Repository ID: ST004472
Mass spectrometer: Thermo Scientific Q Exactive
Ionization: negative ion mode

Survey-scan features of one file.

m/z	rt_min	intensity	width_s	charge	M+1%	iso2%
155.026	2.61	4.6e4	41	-	-	-
750.125	2.61	4.3e4	5	1	68	-
269.212	2.62	2.7e5	6	1	15	-
283.079	2.62	2.0e5	7	1	18	-
357.068	2.62	1.9e5	7	-	-	-
150.009	2.62	1.5e5	9	-	-	-
600.109	2.62	8.0e4	5	-	-	-
674.128	2.62	7.6e4	7	1	46	-
188.951	2.62	5.3e4	5	-	-	-
74.990	2.63	3.2e5	3	-	-	-
185.154	2.63	1.3e5	6	-	-	-
450.092	2.63	8.8e4	5	-	-	-
526.090	2.63	6.7e4	4	-	-	-
487.399	2.63	6.5e4	5	-	-	-
676.107	2.63	6.0e4	4	1	58	-
94.951	2.63	4.8e4	8	-	-	-
160.061	2.63	4.2e4	8	-	-	-
119.947	2.63	3.9e4	16	-	-	-
226.061	2.63	3.8e4	14	-	-	-
473.383	2.64	2.9e5	5	1	32	-
225.007	2.64	2.8e5	13	-	-	-
501.415	2.64	1.5e5	6	1	35	-
242.176	2.64	1.4e5	6	-	-	-
336.327	2.64	9.9e4	4	-	-	-
436.040	2.64	9.9e4	2	-	-	-
376.073	2.64	9.4e4	3	-	-	-
507.029	2.64	8.0e4	3	-	-	-
537.201	2.64	7.5e4	5	-	-	-
524.110	2.64	6.2e4	6	-	-	-
305.023	2.64	5.6e4	6	-	-	-
377.039	2.64	5.6e4	5	-	-	-
450.060	2.64	5.6e4	6	-	-	-
301.119	2.64	5.5e4	3	-	-	-
510.058	2.64	5.1e4	6	-	-	-
113.024	2.64	5.1e4	5	-	-	-
120.045	2.64	4.7e4	5	-	-	-
122.024	2.64	4.0e4	17	-	-	-
387.097	2.65	3.9e5	13	1	26	28
225.062	2.65	3.6e5	14	-	-	-
315.057	2.65	3.0e5	6	-	-	-
241.038	2.65	2.8e5	11	-	-	-
445.084	2.65	2.0e5	11	-	-	-
357.014	2.65	1.5e5	8	-	-	-
401.087	2.65	1.0e5	4	-	-	-
369.050	2.65	7.9e4	3	-	-	-
100.933	2.65	7.4e4	12	-	-	-
247.170	2.65	7.4e4	7	-	-	-
282.106	2.65	6.8e4	4	-	-	-
339.326	2.65	6.7e4	3	-	-	-
341.073	2.65	6.0e4	5	-	-	-
581.049	2.65	4.8e4	5	-	-	-
523.061	2.65	4.7e4	5	-	-	-
419.051	2.65	4.6e4	5	-	-	-
394.332	2.65	4.6e4	3	-	-	-
286.911	2.65	4.3e4	6	-	-	-
269.088	2.65	4.3e4	4	-	-	-
316.057	2.65	4.1e4	6	-	-	-
221.030	2.65	3.9e4	12	-	-	-
208.934	2.66	4.2e5	5	-	-	-
521.082	2.66	2.2e5	4	1	27	22
93.001	2.66	2.0e5	5	-	-	-
92.021	2.66	1.7e5	6	-	-	-
431.032	2.66	1.5e5	5	-	-	-
435.062	2.66	1.5e5	3	-	-	-
237.044	2.66	1.2e5	4	-	-	-
471.254	2.66	9.8e4	3	-	-	-
299.259	2.66	8.8e4	6	-	-	-
142.050	2.66	8.7e4	6	-	-	-
91.957	2.66	8.6e4	7	-	-	-
75.962	2.66	6.4e4	4	-	-	-
459.368	2.66	6.3e4	5	-	-	-
493.032	2.66	6.1e4	3	-	-	-
295.122	2.66	5.5e4	2	-	-	-
311.062	2.66	5.2e4	5	-	-	-
295.085	2.66	5.2e4	16	-	-	-
127.003	2.66	4.9e4	10	-	-	-
196.025	2.66	4.8e4	8	-	-	-
281.106	2.67	4.1e5	5	1	15	-
78.918	2.67	3.4e5	2	-	-	-
110.975	2.67	3.4e5	9	-	-	-
179.035	2.67	3.3e5	5	-	-	-
265.074	2.67	3.3e5	33	-	-	-
267.090	2.67	2.9e5	15	-	-	-
372.064	2.67	2.7e5	5	-	-	-
317.072	2.67	2.0e5	4	-	-	-
110.958	2.67	1.9e5	18	-	-	-
210.931	2.67	1.6e5	5	-	-	-
376.040	2.67	1.4e5	6	-	-	-
221.104	2.67	1.4e5	97	-	-	-
167.836	2.67	1.3e5	7	-	-	-
267.054	2.67	1.3e5	5	-	-	-
463.095	2.67	1.2e5	3	-	-	-
169.833	2.67	1.1e5	26	-	-	-
507.084	2.67	1.1e5	6	-	-	-
613.540	2.67	1.0e5	6	-	-	-
155.082	2.67	8.3e4	10	-	-	-
352.212	2.67	7.7e4	7	-	-	-
529.446	2.67	7.0e4	2	-	-	-
242.038	2.67	6.4e4	3	-	-	-
171.139	2.68	4.1e5	6	-	-	-
401.290	2.68	3.6e5	9	-	-	-
389.076	2.68	3.2e5	4	-	-	-
539.250	2.68	2.6e5	6	1	38	-
498.273	2.68	2.0e5	5	-	-	-
215.014	2.68	1.7e5	4	-	-	-
431.337	2.68	1.6e5	7	1	38	-
167.020	2.68	1.3e5	4	-	-	-
120.016	2.68	1.0e5	7	-	-	-
235.181	2.68	8.8e4	5	-	-	-
222.923	2.69	3.8e5	3	-	-	-
300.025	2.69	3.3e5	8	-	-	-
597.367	2.69	3.0e5	6	-	-	-
283.113	2.69	2.6e5	10	-	-	-
722.597	2.69	2.3e5	5	-	-	-
400.306	2.69	2.0e5	8	-	-	-
457.225	2.69	1.8e5	3	-	-	-
434.064	2.69	1.8e5	5	-	-	-
211.133	2.69	1.5e5	5	-	-	-
448.327	2.69	1.5e5	3	-	-	-
375.048	2.69	1.4e5	7	-	-	-
467.243	2.69	1.4e5	2	-	-	-
553.144	2.69	1.1e5	2	-	-	-
423.305	2.69	1.0e5	5	-	-	-
524.144	2.69	9.3e4	4	-	-	-
538.254	2.69	5.5e4	4	-	-	-
283.417	2.69	4.2e5	7	-	-	-
521.169	2.69	2.9e5	7	1	28	-
130.944	2.69	2.4e5	16	-	-	-
716.611	2.69	2.0e5	6	1	23	-
136.991	2.69	1.0e5	14	-	-	-
257.239	2.70	4.1e5	3	-	-	-
412.218	2.70	1.5e5	7	-	-	-
454.170	2.70	1.3e5	2	-	-	-
253.075	2.71	3.3e5	5	-	-	-
269.248	2.71	2.7e5	8	-	-	-
436.244	2.71	5.9e4	7	-	-	-
284.114	2.71	5.7e4	5	-	-	-
116.928	2.72	4.0e5	6	-	-	-
421.308	2.72	2.9e5	6	1	40	-
411.224	2.72	1.4e5	8	-	-	-
570.339	2.72	1.3e5	6	-	-	-
405.312	2.72	1.1e5	6	-	-	-
172.142	2.72	6.0e4	4	-	-	-
72.255	2.72	5.3e4	6	-	-	-
95.010	2.72	4.0e4	6	-	-	-
715.608	2.73	4.4e5	6	-	-	-
666.535	2.73	3.9e5	5	-	-	-
372.275	2.73	3.1e5	8	-	-	-
75.145	2.73	1.7e5	7	-	-	-
100.737	2.73	1.6e5	8	-	-	-
456.168	2.73	1.5e5	3	-	-	-
271.227	2.73	1.3e5	3	-	-	-
77.453	2.73	5.9e4	9	-	-	-
585.508	2.73	4.9e4	7	-	-	-
115.920	2.74	4.2e5	18	-	-	-
227.022	2.74	2.5e5	9	-	-	-
429.194	2.74	2.4e5	7	-	-	-
415.305	2.74	2.0e5	3	-	-	-
300.080	2.74	1.9e5	7	-	-	-
375.024	2.74	1.7e5	8	-	-	-
598.369	2.74	1.4e5	6	-	-	-
393.028	2.74	1.4e5	5	-	-	-
791.549	2.74	1.4e5	4	1	26	-
417.417	2.74	1.4e5	5	-	-	-
237.044	2.74	6.7e4	5	-	-	-
365.023	2.74	5.8e4	6	-	-	-
200.092	2.74	5.3e4	8	-	-	-
373.260	2.75	3.4e5	8	-	-	-
569.335	2.75	2.8e5	8	-	-	-
404.301	2.75	2.0e5	4	-	-	-
137.986	2.75	1.6e5	3	-	-	-
163.896	2.75	6.5e4	6	-	-	-
285.065	2.75	6.0e4	11	-	-	-
169.086	2.75	5.8e4	48	-	-	-
315.063	2.75	5.1e4	5	-	-	-
166.062	2.75	4.0e4	19	-	-	-
132.867	2.76	2.8e5	9	-	-	-
434.274	2.76	2.3e5	4	-	-	-
240.177	2.76	2.2e5	8	-	-	-
450.176	2.76	1.6e5	5	-	-	-
393.526	2.76	1.2e5	7	-	-	-
136.863	2.76	1.1e5	2	-	-	-
224.134	2.76	7.4e4	7	-	-	-
242.066	2.76	5.5e4	8	-	-	-
94.083	2.76	4.5e4	3	-	-	-
297.243	2.77	4.2e5	6	-	-	-
487.399	2.77	2.8e5	4	-	-	-
371.280	2.77	2.5e5	6	-	-	-
376.270	2.77	2.5e5	7	-	-	-
148.906	2.77	1.6e5	4	-	-	-
178.815	2.77	1.2e5	6	-	-	-
493.122	2.77	9.6e4	4	-	-	-
496.238	2.77	9.4e4	5	-	-	-
317.054	2.77	6.1e4	6	-	-	-
119.947	2.77	5.9e4	7	-	-	-
77.934	2.77	4.5e4	4	-	-	-
407.256	2.78	3.0e5	6	-	-	-
169.849	2.78	2.9e5	7	-	-	-
158.126	2.78	1.6e5	5	-	-	-
476.191	2.78	1.5e5	5	-	-	-
164.035	2.78	1.4e5	5	-	-	-
389.403	2.78	1.2e5	10	-	-	-
515.431	2.78	1.1e5	6	-	-	-
99.925	2.78	1.1e5	3	-	-	-
97.450	2.78	8.2e4	5	-	-	-
155.947	2.78	5.1e4	10	-	-	-
279.123	2.79	3.6e5	6	1	20	-
511.219	2.79	3.0e5	7	-	-	-
470.242	2.79	2.7e5	7	-	-	-
167.851	2.79	2.4e5	8	-	-	-
203.868	2.79	2.2e5	5	-	-	-
205.867	2.79	2.0e5	4	-	-	-
451.170	2.79	1.9e5	6	-	-	-
225.007	2.79	1.8e5	4	-	-	-
771.504	2.79	1.4e5	5	-	-	-
213.784	2.79	1.3e5	7	-	-	-
316.057	2.79	1.3e5	5	-	-	-
211.133	2.79	8.8e4	5	-	-	-
495.120	2.79	8.7e4	5	-	-	-
299.050	2.79	7.6e4	4	-	-	-
212.834	2.79	4.8e4	6	-	-	-
461.347	2.80	3.2e5	3	-	-	-
125.899	2.80	2.3e5	6	-	-	-
210.931	2.80	1.7e5	13	-	-	-
163.076	2.80	1.5e5	5	-	-	-
134.865	2.80	1.5e5	7	-	-	-
215.837	2.80	1.3e5	7	-	-	-
743.473	2.80	1.2e5	5	1	65	-
232.979	2.80	1.2e5	15	-	-	-
171.847	2.80	1.1e5	6	-	-	-
96.960	2.80	9.5e4	3	-	-	-
199.133	2.80	9.0e4	5	-	-	-
250.002	2.80	8.2e4	10	-	-	-
250.981	2.80	8.1e4	3	-	-	-
92.050	2.80	7.8e4	7	-	-	-
226.031	2.80	7.7e4	8	-	-	-
76.970	2.81	4.4e5	35	-	-	-
333.228	2.81	2.5e5	5	-	-	-
167.836	2.81	2.0e5	5	-	-	-
443.223	2.81	1.4e5	7	-	-	-
215.014	2.81	1.4e5	6	-	-	-
169.833	2.81	1.3e5	5	-	-	-
134.866	2.81	1.2e5	6	-	-	-
203.082	2.81	7.8e4	5	-	-	-
259.731	2.81	7.3e4	5	-	-	-
385.045	2.81	7.2e4	3	-	-	-
186.077	2.81	6.8e4	7	-	-	-
209.934	2.81	6.2e4	9	-	-	-
489.170	2.81	5.9e4	3	-	-	-
165.055	2.82	1.8e5	6	-	-	-
403.269	2.82	1.4e5	6	-	-	-
132.081	2.82	9.6e4	5	-	-	-
209.067	2.82	8.9e4	5	-	-	-
373.295	2.82	8.6e4	5	-	-	-
228.204	2.82	8.6e4	7	-	-	-
224.165	2.82	8.4e4	10	-	-	-
235.181	2.82	7.1e4	6	-	-	-
132.045	2.82	6.2e4	7	-	-	-
269.088	2.82	6.2e4	2	-	-	-
217.835	2.82	6.2e4	6	-	-	-
118.918	2.82	5.4e4	18	-	-	-
448.173	2.83	1.4e5	4	-	-	-
418.595	2.83	1.3e5	3	-	-	-
409.272	2.83	1.1e5	5	-	-	-
421.154	2.83	1.0e5	4	-	-	-
130.931	2.83	1.0e5	6	-	-	-
166.014	2.83	7.3e4	17	-	-	-
116.921	2.83	5.8e4	7	-	-	-
102.038	2.83	5.6e4	3	-	-	-
242.176	2.83	5.5e4	7	-	-	-
335.901	2.83	5.1e4	11	-	-	-
512.222	2.83	5.1e4	2	-	-	-
122.024	2.83	4.8e4	3	-	-	-
171.066	2.83	4.7e4	10	-	-	-
161.108	2.83	4.5e4	20	-	-	-
445.199	2.84	3.2e5	6	1	27	-
299.259	2.84	1.0e5	3	-	-	-
149.060	2.84	9.4e4	6	-	-	-
99.926	2.84	8.2e4	4	-	-	-
178.050	2.84	6.3e4	9	-	-	-
149.944	2.84	5.7e4	6	-	-	-
176.817	2.84	5.7e4	10	-	-	-
301.005	2.84	1.5e5	5	-	-	-
96.977	2.84	1.3e5	18	-	-	-
138.056	2.84	7.6e4	16	-	-	-
87.008	2.84	6.6e4	41	-	-	-
213.149	2.84	5.9e4	6	-	-	-
105.960	2.84	4.8e4	188	-	-	-
206.009	2.84	4.5e4	5	-	-	-
465.104	2.84	4.2e4	4	-	-	-
213.088	2.84	4.0e4	5	-	-	-
215.781	2.84	4.0e4	8	-	-	-
385.178	2.85	1.0e5	4	-	-	-
196.025	2.85	9.7e4	6	-	-	-
445.186	2.85	8.5e4	5	-	-	-
115.939	2.85	8.2e4	7	-	-	-
213.015	2.85	6.5e4	6	-	-	-
145.050	2.85	5.9e4	3	-	-	-
141.067	2.85	5.5e4	16	-	-	-
114.019	2.85	4.9e4	12	-	-	-
211.786	2.85	4.6e4	7	-	-	-
114.897	2.85	4.1e4	9	-	-	-
269.212	2.85	3.9e4	6	-	-	-
250.144	2.85	3.8e4	21	-	-	-
142.087	2.86	2.9e5	5	-	-	-
101.024	2.86	2.4e5	7	-	-	-
255.171	2.86	5.8e4	5	-	-	-
355.168	2.86	4.6e4	3	-	-	-
318.167	2.86	4.4e4	2	-	-	-
185.081	2.86	3.9e4	7	-	-	-
169.098	2.87	3.9e5	5	1	10	-
107.050	2.87	5.7e4	10	-	-	-
454.051	2.87	4.3e4	6	-	-	-
512.288	2.87	4.1e4	8	-	-	-
226.061	2.88	3.8e5	6	-	-	-
136.015	2.88	6.8e4	7	-	-	-
325.165	2.88	4.4e4	5	-	-	-
180.041	2.88	4.2e4	13	-	-	-
90.009	2.88	4.0e4	47	-	-	-
174.056	2.89	3.7e5	6	1	9	-
218.045	2.89	2.2e5	5	1	11	-
150.009	2.89	8.0e4	6	-	-	-
157.040	2.89	4.3e4	6	-	-	-
190.051	2.90	3.8e5	5	1	12	-
491.358	2.90	2.8e5	6	1	25	-
182.045	2.90	2.5e5	19	1	9	-
118.004	2.90	5.3e4	191	-	-	-
405.285	2.90	4.8e4	7	-	-	-
177.996	2.91	4.1e4	12	-	-	-
129.092	2.92	1.7e5	10	-	-	-
336.898	2.92	1.2e5	17	-	-	-
136.026	2.92	7.3e4	8	-	-	-
301.060	2.92	7.1e4	5	-	-	-
165.108	2.92	6.7e4	4	-	-	-
272.883	2.92	5.3e4	16	-	-	-
241.039	2.93	3.9e5	6	-	-	-
242.038	2.93	5.7e4	5	-	-	-
195.033	2.94	4.7e4	5	-	-	-
466.301	2.95	5.7e4	6	-	-	-
181.035	2.95	5.0e4	6	-	-	-
389.537	2.96	8.8e4	4	-	-	-
217.061	2.96	8.1e4	6	-	-	-
95.010	2.96	5.8e4	7	-	-	-
417.595	2.96	3.8e4	5	-	-	-
146.024	2.97	3.3e5	8	1	9	-
110.024	2.97	4.1e4	46	-	-	-
154.014	2.98	2.7e5	20	1	7	-
121.071	2.98	4.7e4	8	-	-	-
122.024	2.98	4.6e4	21	-	-	-
100.004	2.99	9.4e4	6	-	-	-
146.061	3.00	1.1e5	6	1	11	-
139.007	3.00	6.8e4	5	-	-	-
137.986	3.02	1.1e5	6	-	-	-
219.105	3.02	6.4e4	5	-	-	-
311.150	3.02	5.9e4	5	-	-	-
115.076	3.04	2.8e5	26	1	6	-
171.102	3.04	8.7e4	35	-	-	-
885.548	3.06	7.5e4	6	1	52	17
790.538	3.07	5.2e4	5	1	54	-
766.538	3.08	1.9e5	4	1	47	11
762.507	3.08	7.1e4	4	1	48	-
738.507	3.08	6.4e4	4	1	44	-
108.045	3.08	5.0e4	8	-	-	-
251.013	3.09	1.2e5	13	-	-	-
150.002	3.09	6.3e4	8	-	-	-
242.176	3.10	1.1e5	4	-	-	-
181.077	3.10	9.2e4	4	-	-	-
136.891	3.10	6.6e4	5	-	-	-
134.894	3.11	1.9e5	5	-	-	-
158.124	3.11	1.9e5	8	-	-	-
167.061	3.11	8.6e4	4	-	-	-
84.020	3.11	5.9e4	5	-	-	-
208.934	3.12	3.2e5	7	-	-	-
92.025	3.12	1.4e5	8	-	-	-
210.931	3.12	1.2e5	6	-	-	-
224.067	3.12	8.4e4	4	-	-	-
71.013	3.12	5.4e4	9	-	-	-
842.554	3.12	5.2e4	4	-	-	-
120.056	3.12	4.5e4	6	-	-	-
117.055	3.12	3.9e4	17	-	-	-
87.045	3.13	2.9e5	27	-	-	-
98.024	3.13	2.3e5	33	-	-	-
172.040	3.13	2.0e5	4	1	10	-
157.997	3.13	1.9e5	7	-	-	-
149.001	3.13	1.9e5	4	-	-	-
85.029	3.13	1.6e5	9	-	-	-
91.022	3.13	9.9e4	7	-	-	-
137.024	3.13	9.5e4	5	-	-	-
93.034	3.13	8.6e4	13	-	-	-
241.073	3.13	8.5e4	6	-	-	-
250.981	3.13	7.9e4	6	-	-	-
868.606	3.13	7.9e4	4	1	53	-
840.575	3.13	7.8e4	4	1	49	-
222.052	3.13	7.0e4	4	-	-	-
167.020	3.13	6.7e4	7	-	-	-
235.181	3.13	6.3e4	4	-	-	-
870.585	3.13	5.1e4	6	1	54	-
170.082	3.13	4.4e4	6	-	-	-
217.011	3.13	4.2e4	6	-	-	-
816.574	3.13	4.0e4	4	1	58	-
